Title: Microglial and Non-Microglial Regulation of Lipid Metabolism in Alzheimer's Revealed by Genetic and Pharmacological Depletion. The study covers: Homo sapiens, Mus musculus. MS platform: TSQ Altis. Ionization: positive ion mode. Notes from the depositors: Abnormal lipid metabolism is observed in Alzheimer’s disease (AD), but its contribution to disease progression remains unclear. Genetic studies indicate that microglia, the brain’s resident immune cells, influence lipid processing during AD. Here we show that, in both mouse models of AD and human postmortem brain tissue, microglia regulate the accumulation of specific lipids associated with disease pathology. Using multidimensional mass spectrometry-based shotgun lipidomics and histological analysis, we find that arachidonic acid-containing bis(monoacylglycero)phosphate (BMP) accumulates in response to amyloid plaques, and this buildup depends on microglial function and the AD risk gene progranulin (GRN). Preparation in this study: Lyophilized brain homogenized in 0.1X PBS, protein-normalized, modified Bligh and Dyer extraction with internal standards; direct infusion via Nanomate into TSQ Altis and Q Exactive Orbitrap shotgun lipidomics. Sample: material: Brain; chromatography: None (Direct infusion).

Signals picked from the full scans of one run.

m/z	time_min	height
973.3	0.07	3.4e5
977.9	0.07	3.4e5
993.9	0.07	3.3e5
948.4	0.08	3.5e5
987.3	0.08	3.4e5
942.3	0.09	3.2e5
959.1	0.10	3.2e5
976.1	0.11	3.5e5
844.3	0.11	3.1e5
819.3	0.13	2.8e5
984.1	0.16	3.1e5
599.6	0.17	3.5e5
875.8	0.17	3.5e5
986.6	0.17	3.5e5
886.9	0.19	3.5e5
985.5	0.19	3.5e5
860.9	0.19	3.5e5
886.2	0.19	3.3e5
991.4	0.19	2.8e5
542.8	0.20	3.4e5
623.8	0.20	3.1e5
992.9	0.21	3.2e5
969.2	0.22	3.4e5
919.3	0.23	3.1e5
621.7	0.24	3.5e5
987.8	0.25	3.3e5
859.7	0.26	3.5e5
678.0	0.26	3.5e5
851.1	0.26	3.4e5
890.7	0.27	3.4e5
938.0	0.28	3.5e5
918.0	0.28	3.3e5
975.8	0.28	3.2e5
905.0	0.28	3.3e5
990.0	0.28	3.3e5
893.1	0.28	3.2e5
983.2	0.28	2.4e5
991.8	0.29	3.3e5
978.1	0.29	3.1e5
521.6	0.29	3.0e5
865.9	0.29	2.8e5
667.9	0.30	3.3e5
583.6	0.30	3.1e5
900.2	0.31	3.0e5
996.2	0.32	3.4e5
832.0	0.33	3.4e5
993.8	0.33	3.2e5
708.8	0.33	3.4e5
992.8	0.35	3.0e5
875.1	0.35	2.6e5
866.0	0.36	3.5e5
972.0	0.36	3.1e5
939.7	0.37	3.1e5
913.0	0.37	3.0e5
990.6	0.38	3.3e5
690.1	0.38	3.2e5
514.3	0.38	3.2e5
976.9	0.38	3.0e5
872.2	0.38	2.7e5
926.1	0.39	3.3e5
980.1	0.39	3.3e5
571.0	0.40	3.5e5
977.4	0.40	3.0e5
747.0	0.41	3.3e5
898.3	0.42	3.3e5
969.3	0.42	3.0e5
991.7	0.42	3.0e5
677.8	0.43	3.4e5
986.5	0.43	3.2e5
994.4	0.43	2.8e5
989.1	0.43	3.1e5
984.7	0.44	3.5e5
968.8	0.44	3.5e5
843.0	0.44	3.4e5
917.9	0.44	3.2e5
970.4	0.45	2.9e5
540.7	0.46	3.5e5
965.3	0.47	2.4e5
889.7	0.49	3.5e5
928.1	0.49	3.5e5
630.8	0.49	3.2e5
992.1	0.50	3.1e5
997.3	0.51	3.2e5
964.0	0.51	3.0e5
979.9	0.51	2.7e5
973.9	0.52	3.4e5
876.8	0.53	3.1e5
801.9	0.53	3.0e5
873.4	0.54	3.0e5
882.2	0.55	2.5e5
933.9	0.56	2.9e5
977.3	0.57	3.3e5
886.4	0.58	3.5e5
875.1	0.58	3.3e5
850.0	0.59	2.9e5
961.2	0.59	3.5e5
966.0	0.59	3.4e5
990.9	0.59	3.1e5
532.5	0.60	3.1e5
883.9	0.60	2.9e5
